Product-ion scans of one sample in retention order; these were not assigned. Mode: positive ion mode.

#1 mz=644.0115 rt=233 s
70.0264=15%, 116.0403=16%
120.0491=10%, 136.0473=7%
160.0875=14%, 183.1261=20%
229.1360=32%, 230.0926=8%
244.1112=8%, 245.1132=12%
259.1640=36%, 263.1241=79%
264.1275=10%, 280.1295=11%
287.1602=24%, 360.1817=100%
361.1844=19%, 644.0106=15%

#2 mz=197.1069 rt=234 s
70.0262=73%, 72.0435=14%
98.0259=40%, 100.0440=8%
105.0007=5%, 124.0829=45%
124.9901=5%, 125.0849=6%
130.9703=6%, 137.0439=11%
141.1103=19%, 153.0391=23%
154.0463=100%, 169.1080=26%
170.1113=6%, 180.0782=9%
195.0906=7%, 197.1079=30%

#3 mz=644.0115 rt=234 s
70.0275=12%, 116.0392=15%
120.0510=13%, 160.0877=22%
183.1256=28%, 227.0984=13%
229.1364=35%, 245.0958=11%
255.0960=29%, 259.1633=32%
263.1236=56%, 280.1292=16%
283.0936=35%, 289.1133=14%
360.1820=100%, 361.1868=14%
380.1511=16%, 644.0134=20%

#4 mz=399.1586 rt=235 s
167.0358=14%, 185.0485=27%
186.0523=4%, 195.0345=5%
213.0462=19%, 214.0494=3%
248.1017=13%, 249.1041=3%
266.1130=100%, 267.1163=18%
294.1111=2%

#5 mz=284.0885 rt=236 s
130.9721=3%, 140.0209=6%
167.0358=84%, 168.0396=8%
181.0547=2%, 185.0482=100%
186.0514=9%, 195.0342=8%
213.0458=22%, 214.0486=2%
238.0796=21%, 239.0832=2%

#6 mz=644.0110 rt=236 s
70.0255=22%, 116.0393=20%
183.1262=24%, 211.1252=15%
227.0960=30%, 229.1354=95%
244.1131=11%, 245.1047=10%
255.0959=100%, 256.0965=14%
261.1436=24%, 283.0933=94%
284.0977=21%, 374.1747=13%
380.1483=40%, 392.1872=17%
501.2667=13%, 644.0067=22%

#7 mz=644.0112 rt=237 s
70.0262=30%, 116.0397=35%
183.1267=38%, 211.1238=42%
217.1155=15%, 227.0968=21%
229.1365=100%, 230.0950=17%
245.1000=17%, 255.0970=79%
256.1010=21%, 283.0936=85%
287.1365=43%, 288.1388=30%
315.1329=21%, 380.1514=40%
501.2653=17%, 644.0114=52%

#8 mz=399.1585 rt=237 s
167.0362=9%, 185.0484=26%
186.0519=4%, 195.0334=6%
213.0456=16%, 214.0494=3%
248.1008=12%, 266.1130=100%
267.1158=21%, 268.1183=2%
325.1287=3%

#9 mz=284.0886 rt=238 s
130.9726=5%, 140.0212=6%
148.9856=5%, 166.9982=5%
167.0360=97%, 168.0394=7%
185.0486=100%, 186.0528=12%
191.0002=2%, 195.0336=6%
213.0452=19%, 238.0789=23%
239.0830=4%

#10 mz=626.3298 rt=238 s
70.0260=12%, 116.0395=15%
183.1263=73%, 184.1293=10%
188.0230=17%, 206.0356=26%
211.1241=52%, 212.1272=7%
229.1362=10%, 273.1198=100%
274.1229=19%, 301.1165=60%
302.1200=11%, 326.1957=13%
398.1738=17%, 399.1769=5%
623.0320=45%, 624.0325=10%

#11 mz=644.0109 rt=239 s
70.0263=21%, 116.0403=27%
130.9718=15%, 183.1254=42%
211.1027=19%, 211.1227=32%
229.1369=34%, 245.1069=19%
263.1248=19%, 287.1360=59%
288.1395=18%, 315.1335=17%
348.1799=20%, 438.1688=40%
505.2475=37%, 551.2582=100%
552.2623=18%, 644.0103=31%

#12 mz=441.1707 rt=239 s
167.0361=14%, 185.0475=29%
186.0516=3%, 195.0340=7%
211.1231=3%, 212.0617=6%
213.0456=23%, 214.0497=3%
248.1018=8%, 249.1035=4%
266.1133=100%, 267.1158=23%
280.1297=19%, 281.1341=5%
294.1072=5%, 296.0906=22%
297.0906=7%, 324.0851=4%

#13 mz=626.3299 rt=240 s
70.0261=10%, 116.0394=15%
183.1262=81%, 184.1296=10%
188.0231=17%, 206.0354=29%
211.1242=50%, 212.1261=10%
229.1366=11%, 273.1200=100%
274.1226=17%, 301.1167=63%
302.1201=11%, 326.1958=14%
398.1743=20%, 541.0060=9%
623.0313=71%, 624.0339=18%

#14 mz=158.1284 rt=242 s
74.9709=5%, 82.9449=6%
83.9781=19%, 86.9388=6%
92.9852=40%, 111.9978=15%
112.9611=9%, 115.0219=18%
117.0248=8%, 121.0046=7%
128.0198=6%, 130.0365=100%
130.9742=11%, 131.0434=10%
132.0534=13%, 143.0452=26%
148.9848=6%

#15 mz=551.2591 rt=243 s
147.0494=5%, 185.0484=7%
213.0470=9%, 244.1117=10%
264.0972=3%, 280.1300=100%
281.1332=20%, 282.1360=2%
308.1264=26%, 309.1300=6%

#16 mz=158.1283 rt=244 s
82.9441=10%, 83.9784=14%
92.9854=19%, 98.9400=9%
98.9869=13%, 111.9973=23%
112.9596=7%, 115.0230=18%
116.9533=5%, 117.0260=10%
128.0227=5%, 130.0366=100%
130.9724=9%, 131.0411=11%
132.0520=19%, 142.0349=8%
143.0450=22%, 148.9852=6%

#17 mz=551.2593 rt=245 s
147.0493=4%, 167.0355=3%
185.0479=8%, 195.0340=2%
213.0455=7%, 244.1122=10%
245.1147=3%, 264.0970=3%
280.1297=100%, 281.1330=24%
308.1261=28%, 309.1298=7%

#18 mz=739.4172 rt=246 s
70.0257=6%, 150.9812=6%
183.1249=20%, 211.1242=14%
229.1359=100%, 230.1403=8%
244.1132=7%, 245.0963=7%
273.1198=54%, 301.1171=50%
302.1216=12%, 344.1771=8%
398.1715=25%, 399.1774=9%
439.2845=8%, 622.0375=7%
644.0120=38%, 645.0138=5%

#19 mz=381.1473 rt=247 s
70.0260=10%, 105.0009=100%
106.0061=11%, 146.0076=13%
148.9859=8%, 185.0486=12%
195.0339=7%, 197.1066=8%
209.0962=21%, 212.0660=13%
213.0462=9%, 224.0646=11%
231.1036=25%, 237.0930=8%
238.0822=12%, 280.1294=10%
304.1037=19%, 381.1491=14%

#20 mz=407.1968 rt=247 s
70.0269=3%, 116.0392=3%
130.9733=5%, 148.9833=5%
164.9624=5%, 179.0139=2%
188.0199=5%, 197.1091=8%
205.0173=2%, 211.1241=6%
235.0535=2%, 272.0888=3%
308.1158=3%, 351.1318=21%
352.1324=5%, 405.2516=4%
407.1966=100%

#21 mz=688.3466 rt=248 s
70.0260=6%, 116.0393=10%
183.1265=45%, 184.1309=4%
211.1237=34%, 212.1299=3%
229.1348=13%, 240.0610=5%
268.0549=13%, 326.1964=17%
327.1978=3%, 335.1395=100%
336.1429=23%, 337.1436=3%
363.1357=44%, 364.1392=13%
460.1919=11%, 461.1989=4%

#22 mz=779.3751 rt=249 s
211.1262=3%, 226.0996=12%
227.1056=3%, 229.1366=7%
244.1127=4%, 280.1303=70%
281.1330=10%, 282.1337=2%
308.1264=100%, 309.1307=26%
310.1322=3%, 326.1955=2%
355.1509=5%, 472.2350=15%
473.2374=6%, 474.2423=2%

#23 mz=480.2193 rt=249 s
70.0257=5%, 86.0606=5%
120.0496=6%, 130.9721=5%
148.9845=5%, 166.9974=4%
185.0493=12%, 187.0845=5%
213.0457=12%, 238.0787=4%
248.0998=4%, 252.0570=4%
266.0802=6%, 266.1137=100%
267.1158=24%, 294.1094=7%
298.1429=4%, 478.3181=4%

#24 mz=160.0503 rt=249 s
82.9433=8%, 83.9782=12%
92.9863=17%, 105.0368=4%
111.9958=8%, 112.9579=4%
115.0220=20%, 117.0276=5%
128.0193=5%, 130.0362=100%
130.9724=11%, 131.0410=9%
132.0524=22%, 142.0361=6%
143.0464=25%, 148.9858=8%
158.0335=5%, 160.0510=23%

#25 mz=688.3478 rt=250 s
70.0259=3%, 116.0398=11%
150.9818=4%, 183.1265=49%
184.1312=4%, 211.1238=36%
212.1261=5%, 229.1370=14%
240.0597=4%, 268.0549=15%
326.1953=13%, 327.1975=4%
335.1388=100%, 336.1416=23%
337.1424=4%, 363.1353=52%
364.1396=11%, 460.1910=9%

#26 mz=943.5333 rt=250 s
129.0256=14%, 140.9905=21%
147.0377=11%, 163.0351=9%
163.1236=8%, 189.1417=7%
203.1581=13%, 217.1759=8%
221.1698=11%, 229.1353=8%
233.1722=11%, 247.1865=11%
405.3448=14%, 423.3547=100%
424.3580=27%, 441.3656=75%
442.3705=24%, 599.3912=13%

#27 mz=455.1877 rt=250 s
130.9729=4%, 148.9856=3%
167.0361=11%, 185.0482=24%
186.0529=4%, 195.0339=5%
212.0613=8%, 213.0457=22%
214.0493=5%, 223.0304=4%
224.0637=3%, 262.1191=3%
280.1300=100%, 281.1323=22%
296.0877=22%, 297.0949=4%
308.1266=7%, 324.0849=3%

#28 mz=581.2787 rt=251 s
215.1198=25%, 229.1336=12%
395.6867=13%, 418.6898=14%
433.1892=20%, 467.2206=24%
467.7222=14%, 482.7226=12%
500.2308=12%, 508.7378=37%
509.2379=23%, 523.2265=19%
531.7408=100%, 532.2428=84%
532.7418=36%, 566.3300=13%
579.3503=15%, 581.2740=71%

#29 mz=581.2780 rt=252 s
215.1194=39%, 229.1373=16%
324.1960=30%, 395.6851=24%
396.1867=14%, 418.6875=17%
433.1856=19%, 437.2674=16%
467.2237=19%, 500.2337=15%
508.7361=27%, 509.2389=22%
509.7433=17%, 531.7408=80%
532.2438=84%, 532.7478=18%
566.3329=16%, 581.2748=100%

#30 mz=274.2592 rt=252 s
70.0252=3%, 88.0407=8%
102.0582=3%, 103.0642=1%
106.0524=7%, 124.0487=1%
129.0399=1%, 130.9733=3%
134.9640=1%, 143.0562=1%
191.0642=2%, 230.2301=4%
256.2461=28%, 257.2532=3%
274.2591=100%

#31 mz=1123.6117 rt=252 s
295.1509=59%, 296.1545=17%
342.1700=14%, 344.1707=66%
392.2107=55%, 454.2219=18%
472.2354=31%, 511.2875=31%
539.2851=100%, 540.2921=30%
583.3248=50%, 584.3203=19%
652.3705=75%, 653.3809=17%
780.4297=29%, 781.4399=18%
926.5033=27%, 1120.5521=16%

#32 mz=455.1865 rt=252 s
129.0725=4%, 130.9717=21%
148.9843=11%, 166.9970=5%
167.0366=9%, 185.0483=20%
195.0319=7%, 212.0609=5%
213.0451=13%, 214.0463=4%
223.0291=8%, 224.0617=4%
280.1297=100%, 281.1340=31%
296.0917=8%, 308.1248=6%
309.1254=3%, 453.2328=4%

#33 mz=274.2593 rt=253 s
70.0266=5%, 88.0407=13%
93.0361=2%, 98.9381=2%
102.0597=4%, 106.0537=10%
129.0389=2%, 130.9725=3%
148.9863=3%, 155.0579=3%
191.0650=3%, 204.0731=5%
212.2177=4%, 218.0898=2%
230.2307=5%, 256.2476=22%
257.2506=2%, 274.2597=100%

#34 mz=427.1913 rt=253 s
86.0606=2%, 130.9699=4%
167.0355=13%, 181.0534=3%
185.0490=27%, 186.0508=6%
195.0336=7%, 212.0608=11%
213.0454=27%, 214.0464=4%
223.0322=3%, 224.0628=3%
252.0599=4%, 262.1174=8%
280.1298=100%, 281.1329=25%
282.1391=3%, 308.1263=5%

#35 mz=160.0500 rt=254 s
74.9710=7%, 82.9434=10%
83.9803=8%, 92.9853=44%
98.9436=5%, 111.9965=12%
115.0232=27%, 117.0265=25%
120.0249=7%, 130.0358=100%
130.9729=9%, 131.0410=10%
132.0519=17%, 142.0368=6%
143.0447=34%, 148.9893=7%
158.0355=6%, 160.0490=36%

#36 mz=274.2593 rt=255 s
70.0268=5%, 88.0405=14%
91.0204=2%, 105.0358=2%
106.0534=11%, 115.0206=3%
117.0393=3%, 130.9717=8%
155.0582=2%, 212.2205=3%
230.2293=2%, 233.1191=4%
256.2467=17%, 274.2597=100%

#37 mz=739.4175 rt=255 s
70.0256=6%, 183.1257=18%
206.0359=3%, 211.1239=13%
229.1361=100%, 230.1388=13%
264.0961=5%, 273.1201=30%
274.1223=6%, 292.0969=4%
301.1162=28%, 302.1179=6%
398.1754=18%, 399.1764=4%
439.2855=7%, 511.2615=4%
644.0084=11%, 645.0106=4%

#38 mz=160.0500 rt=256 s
74.9717=5%, 83.9802=5%
89.0087=5%, 92.9853=17%
105.0365=5%, 111.9958=5%
112.9609=5%, 115.0221=25%
117.0241=17%, 130.0357=100%
130.9725=8%, 131.0416=11%
132.0514=49%, 142.0381=8%
143.0448=47%, 160.0497=30%

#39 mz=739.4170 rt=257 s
70.0262=3%, 115.0045=4%
130.9740=3%, 150.9797=3%
183.1256=15%, 206.0380=3%
211.1219=7%, 229.1362=100%
230.1386=15%, 273.1198=28%
274.1222=5%, 301.1171=30%
302.1200=7%, 398.1761=14%
399.1753=3%, 439.2842=7%
644.0079=30%, 645.0134=8%

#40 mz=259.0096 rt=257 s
72.0413=3%, 98.9406=7%
100.9564=4%, 112.9598=17%
130.9724=100%, 134.9688=7%
147.0291=4%, 148.9862=71%
150.9907=3%, 155.0542=4%
166.9547=5%, 166.9988=26%
184.9656=5%, 223.0319=6%

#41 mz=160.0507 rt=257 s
65.9637=4%, 74.9703=7%
82.9433=6%, 83.9786=10%
91.0190=9%, 92.9847=30%
103.0196=4%, 111.9986=5%
115.0240=24%, 117.0262=9%
118.0324=4%, 130.0359=100%
131.0416=11%, 132.0531=23%
142.0380=5%, 143.0452=26%
158.0370=4%, 160.0497=30%

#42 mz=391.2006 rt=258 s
70.0247=4%, 98.9406=3%
129.0732=3%, 130.9729=6%
148.9848=5%, 166.9948=3%
197.1063=6%, 305.1510=3%
317.1342=3%, 389.2139=12%
391.2007=100%

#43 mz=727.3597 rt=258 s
116.0399=11%, 130.9715=4%
183.1259=42%, 184.1301=8%
211.1240=48%, 212.1255=7%
229.1364=8%, 307.0690=9%
326.1952=21%, 327.1953=5%
374.1516=100%, 375.1550=25%
376.1622=4%, 402.1494=39%
403.1520=11%, 499.2013=7%
500.2079=4%, 622.0278=6%

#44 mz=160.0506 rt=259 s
83.9774=13%, 92.9856=30%
105.0369=6%, 111.9960=5%
115.0241=25%, 117.0276=14%
130.0364=100%, 130.9732=6%
131.0408=8%, 132.0530=19%
142.0397=6%, 143.0444=28%
144.0304=5%, 160.0503=35%

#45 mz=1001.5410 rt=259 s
136.0509=6%, 155.0567=6%
212.0874=4%, 217.1145=6%
229.1359=38%, 245.1115=10%
252.1182=4%, 286.1611=13%
344.1463=20%, 383.2206=100%
384.2244=18%, 385.2264=6%
399.1972=7%, 400.1978=3%
472.2341=8%, 473.2379=4%
627.3490=22%, 628.3522=9%

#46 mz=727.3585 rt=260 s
116.0395=10%, 130.9720=3%
183.1271=30%, 184.1284=5%
211.1238=40%, 212.1268=7%
229.1352=7%, 261.0606=4%
307.0703=8%, 326.1960=18%
327.1973=4%, 374.1525=100%
375.1559=23%, 376.1562=4%
402.1483=33%, 403.1514=11%
499.2065=8%, 622.0269=5%

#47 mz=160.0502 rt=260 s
74.9727=8%, 82.9429=6%
83.9779=9%, 92.9856=19%
103.0197=5%, 105.0361=6%
111.9976=6%, 115.0228=18%
117.0267=20%, 118.0336=5%
130.0357=100%, 131.0396=14%
132.0512=24%, 142.0350=10%
143.0456=21%, 144.0503=5%
158.0329=7%, 160.0487=29%

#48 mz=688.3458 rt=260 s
70.0262=4%, 116.0395=8%
183.1263=60%, 184.1292=9%
211.1242=57%, 212.1273=9%
229.1369=7%, 250.0444=7%
268.0571=25%, 269.0606=4%
326.1958=21%, 327.1994=5%
335.1395=100%, 336.1429=24%
363.1357=62%, 364.1385=15%
460.1914=13%, 461.1956=6%

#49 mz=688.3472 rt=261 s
70.0261=5%, 116.0391=11%
183.1267=54%, 184.1300=6%
211.1243=48%, 212.1268=8%
229.1363=8%, 250.0442=6%
268.0566=32%, 269.0564=4%
326.1954=15%, 327.1983=5%
335.1393=100%, 336.1426=21%
363.1349=49%, 364.1380=13%
460.1917=10%, 461.1967=3%

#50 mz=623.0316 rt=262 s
269.9215=5%, 289.9287=7%
329.9471=4%, 331.9426=12%
351.9492=9%, 353.9455=4%
393.9626=21%, 395.9580=4%
413.9703=15%, 415.9646=13%
455.9837=18%, 457.9793=7%
475.9886=23%, 477.9845=39%
540.0034=100%, 541.0063=9%
558.0137=32%, 623.0311=91%

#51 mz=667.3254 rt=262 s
185.0488=3%, 213.0458=5%
264.0976=100%, 265.1010=16%
292.0942=87%, 293.0976=21%

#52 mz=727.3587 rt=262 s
116.0400=11%, 130.9719=6%
148.9851=5%, 150.9812=4%
183.1264=39%, 211.1242=41%
212.1249=6%, 229.1343=6%
289.0595=4%, 307.0682=8%
326.1963=14%, 374.1518=100%
375.1560=24%, 376.1568=5%
402.1472=32%, 403.1490=10%
499.2030=6%, 622.0280=6%

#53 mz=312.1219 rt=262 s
140.0223=4%, 167.0359=64%
168.0385=8%, 181.0527=5%
185.0485=100%, 186.0514=10%
194.0493=4%, 195.0336=9%
213.0462=29%, 214.0497=2%
248.1013=19%, 249.1041=3%
266.1130=65%, 267.1164=8%
312.1212=2%

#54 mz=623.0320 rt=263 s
125.9613=5%, 269.9221=5%
289.9295=8%, 331.9425=12%
333.9374=5%, 351.9503=9%
353.9456=5%, 393.9631=26%
413.9709=15%, 415.9651=15%
455.9821=23%, 457.9767=6%
475.9892=26%, 477.9851=39%
540.0039=100%, 541.0052=9%
558.0155=34%, 623.0308=88%

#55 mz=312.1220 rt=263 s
140.0237=4%, 167.0359=63%
168.0383=9%, 181.0539=5%
185.0480=100%, 186.0521=11%
194.0487=4%, 195.0331=10%
213.0461=28%, 214.0491=3%
248.1018=19%, 249.1039=3%
266.1129=52%, 267.1151=6%

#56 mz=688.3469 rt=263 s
70.0266=4%, 116.0392=11%
183.1261=53%, 184.1293=8%
211.1238=50%, 212.1283=7%
229.1345=7%, 250.0448=6%
268.0566=26%, 269.0570=3%
326.1960=17%, 327.1973=4%
335.1395=100%, 336.1419=21%
363.1362=54%, 364.1383=16%
460.1915=10%, 461.1960=4%

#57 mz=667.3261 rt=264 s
130.9737=2%, 167.0366=3%
185.0478=3%, 213.0463=4%
264.0973=100%, 265.1013=15%
292.0940=94%, 293.0979=20%
294.1026=2%

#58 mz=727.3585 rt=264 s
70.0258=5%, 116.0387=8%
130.9721=9%, 148.9848=6%
183.1271=43%, 184.1291=8%
211.1234=52%, 212.1277=7%
229.1349=11%, 307.0698=8%
326.1960=21%, 327.1985=6%
374.1522=100%, 375.1578=20%
402.1486=48%, 403.1488=14%
499.2044=11%, 622.0225=8%

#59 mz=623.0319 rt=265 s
125.9618=5%, 269.9219=5%
289.9286=7%, 329.9463=5%
331.9429=12%, 351.9493=8%
393.9630=22%, 395.9580=5%
413.9697=15%, 415.9662=14%
455.9823=20%, 457.9782=6%
475.9883=25%, 477.9850=38%
540.0031=100%, 541.0069=10%
558.0148=33%, 623.0312=87%

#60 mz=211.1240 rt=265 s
69.0174=5%, 70.0263=81%
72.0069=6%, 86.0594=11%
92.9869=7%, 98.0266=57%
111.9956=13%, 114.0591=25%
130.9724=20%, 138.0995=68%
148.9842=9%, 153.0406=14%
154.0466=100%, 155.0513=13%
155.1292=12%, 170.0679=5%
183.1269=48%, 211.1244=81%

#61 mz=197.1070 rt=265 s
70.0263=37%, 72.0421=28%
72.8992=4%, 97.0435=4%
98.0263=48%, 100.0426=17%
111.9971=9%, 124.0830=46%
126.0487=7%, 130.9723=8%
141.1101=17%, 153.0408=11%
154.0482=100%, 155.0536=11%
169.1084=21%, 180.0778=6%
195.0918=7%, 197.1074=32%

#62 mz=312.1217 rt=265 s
140.0212=3%, 167.0359=64%
168.0405=9%, 181.0524=3%
185.0485=100%, 186.0520=10%
194.0494=4%, 195.0326=11%
213.0463=27%, 214.0508=2%
248.1008=19%, 249.0988=2%
266.1132=51%, 267.1157=7%

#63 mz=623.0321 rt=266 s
269.9228=5%, 289.9290=7%
331.9429=11%, 333.9366=4%
351.9509=9%, 353.9460=4%
373.9561=5%, 393.9632=22%
413.9704=14%, 415.9663=14%
455.9815=21%, 457.9794=6%
475.9896=23%, 477.9847=36%
540.0038=100%, 541.0068=8%
558.0151=35%, 623.0312=81%

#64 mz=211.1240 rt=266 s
70.0262=66%, 72.0045=10%
86.0609=14%, 98.0261=82%
110.0284=8%, 111.9961=14%
114.0616=46%, 126.0541=10%
130.9775=9%, 137.0416=13%
138.0995=66%, 148.9863=14%
153.0412=16%, 154.0477=92%
155.0533=12%, 155.1286=11%
183.1263=44%, 211.1241=100%

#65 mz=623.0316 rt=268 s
269.9213=5%, 287.9339=5%
289.9299=7%, 331.9431=12%
351.9495=8%, 353.9445=5%
373.9547=5%, 393.9636=26%
413.9712=15%, 415.9654=15%
455.9818=20%, 457.9767=6%
475.9886=21%, 477.9843=37%
540.0031=100%, 541.0055=10%
558.0143=33%, 623.0310=81%

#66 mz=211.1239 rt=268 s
70.0262=71%, 72.0055=6%
83.9813=7%, 86.0605=48%
98.0256=58%, 114.0598=39%
130.9716=14%, 134.9961=8%
138.0999=65%, 140.1157=8%
150.0400=9%, 153.0379=11%
154.0471=100%, 155.1281=16%
166.0968=6%, 183.1261=49%
194.0940=8%, 211.1235=63%

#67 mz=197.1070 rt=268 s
70.0254=44%, 72.0416=23%
83.9811=9%, 98.0259=81%
100.0416=14%, 124.0816=73%
125.0882=5%, 137.0447=13%
141.1098=26%, 153.0397=23%
154.0480=100%, 155.0499=8%
169.1097=55%, 180.0798=8%
197.1071=46%

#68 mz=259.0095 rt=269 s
98.9402=7%, 111.9959=3%
112.9607=7%, 130.9729=100%
131.9763=5%, 148.9855=53%
149.9890=3%, 166.9534=5%
166.9980=23%, 184.9656=7%
211.0356=6%, 222.0253=3%
223.0323=5%

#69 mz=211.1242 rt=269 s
70.0265=31%, 86.0608=31%
92.9848=7%, 98.0263=37%
98.9412=5%, 111.9949=12%
114.0605=19%, 126.0503=5%
127.0569=12%, 130.9735=6%
138.0997=65%, 153.0429=6%
154.0470=100%, 155.0529=9%
155.1277=11%, 183.1261=22%
194.0956=11%, 211.1231=53%

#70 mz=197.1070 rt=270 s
70.0257=33%, 72.0429=17%
98.0260=56%, 98.9399=6%
100.0409=12%, 111.9954=7%
124.0824=52%, 124.9875=8%
136.9923=5%, 137.0424=8%
141.1122=8%, 148.9864=9%
151.0258=5%, 153.0394=17%
154.0473=100%, 169.1083=39%
180.0775=5%, 197.1068=52%

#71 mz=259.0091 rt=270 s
98.9435=6%, 100.9561=4%
112.9582=7%, 130.9728=100%
136.0467=7%, 148.9852=73%
155.0353=4%, 166.9547=9%
166.9983=23%, 184.9670=6%
185.0114=4%, 223.0336=3%

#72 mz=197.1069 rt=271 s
70.0268=27%, 71.0314=4%
72.0415=16%, 98.0262=31%
98.9400=4%, 100.0420=4%
112.0807=4%, 124.0814=64%
127.0567=5%, 141.1109=9%
152.0806=6%, 153.0401=10%
154.0477=100%, 155.0517=10%
156.0525=4%, 169.1088=30%
180.0791=8%, 197.1068=36%

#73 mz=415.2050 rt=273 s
91.0192=3%, 107.0531=8%
119.0549=100%, 120.0587=14%
133.0355=4%, 135.0518=15%

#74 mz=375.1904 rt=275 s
130.9720=2%, 154.9901=4%
179.0289=6%, 194.0547=2%
195.0618=3%, 211.0589=19%
212.0627=3%, 287.0962=3%
302.1209=6%, 319.1248=13%
320.1274=2%, 343.1621=54%
344.1652=14%, 345.1632=3%
358.1863=84%, 359.1893=24%
360.1880=6%, 375.1895=100%

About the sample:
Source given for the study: Skin microbe isolates
Acquired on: impact HD
This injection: medium: TSB; material: culture extract of skin isolate; setting: human skin isolate; extract: SPE HLB, 100% MeOH elution
Title: Human Skin Microbiome Isolates
Keywords: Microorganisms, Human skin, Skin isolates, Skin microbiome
